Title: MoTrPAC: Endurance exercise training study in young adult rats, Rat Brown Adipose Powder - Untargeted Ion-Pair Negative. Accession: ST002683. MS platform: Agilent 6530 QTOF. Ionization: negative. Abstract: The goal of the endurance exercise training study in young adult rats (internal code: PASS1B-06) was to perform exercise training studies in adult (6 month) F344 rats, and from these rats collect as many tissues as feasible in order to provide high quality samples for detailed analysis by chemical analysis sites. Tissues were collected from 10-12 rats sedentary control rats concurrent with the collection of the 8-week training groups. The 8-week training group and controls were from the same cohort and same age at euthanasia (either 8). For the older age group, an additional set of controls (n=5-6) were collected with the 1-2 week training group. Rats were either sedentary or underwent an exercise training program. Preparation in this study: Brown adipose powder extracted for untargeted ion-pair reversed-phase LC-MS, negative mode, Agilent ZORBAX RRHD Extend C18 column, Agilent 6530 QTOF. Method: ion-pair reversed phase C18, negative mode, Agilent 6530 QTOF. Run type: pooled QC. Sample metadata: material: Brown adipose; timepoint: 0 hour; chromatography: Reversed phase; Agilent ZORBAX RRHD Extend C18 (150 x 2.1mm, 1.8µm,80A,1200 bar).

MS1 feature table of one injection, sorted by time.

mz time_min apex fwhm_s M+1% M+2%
574.950 0.16 4.1e3 51 - -
596.954 0.18 2.7e3 25 - -
614.918 0.18 2.3e3 8 40 -
470.881 0.18 2.2e3 46 - -
362.292 0.21 2.6e3 7 - -
316.154 0.28 3.3e3 4 - -
119.036 0.28 3.2e3 8 - -
155.073 0.28 2.5e3 4 - -
562.982 0.35 2.4e3 13 - -
368.919 0.46 3.9e3 38 - -
674.945 0.46 2.4e3 13 - -
596.948 0.46 2.0e3 7 - -
650.923 0.48 2.0e3 35 - -
552.888 0.53 3.0e3 17 - -
560.946 0.56 2.5e3 18 - -
458.960 0.58 2.2e3 12 - -
376.924 0.60 2.9e3 36 - -
354.942 0.60 2.1e3 25 - -
614.913 0.61 2.3e3 19 - -
370.915 0.63 2.9e3 27 - -
734.908 0.63 2.1e3 25 - -
554.881 0.63 2.1e3 28 - -
618.921 0.68 2.4e3 35 - -
545.010 0.70 2.5e3 36 - -
632.954 0.70 2.0e3 33 - -
536.913 0.71 2.5e3 19 - -
634.883 0.73 2.3e3 22 - -
458.967 0.73 2.3e3 17 - -
370.920 0.76 2.6e3 10 - -
552.886 0.78 3.8e3 21 - -
622.970 0.78 3.0e3 32 - -
382.982 0.78 2.8e3 22 - -
632.882 0.78 2.0e3 21 - -
616.927 0.81 3.7e3 36 - -
550.890 0.83 2.6e3 16 - -
530.910 0.83 2.2e3 7 48 -
100.934 0.83 2.1e3 38 - -
382.986 0.84 2.7e3 35 - -
354.944 0.86 2.2e3 23 - -
464.983 0.88 2.0e3 7 - -
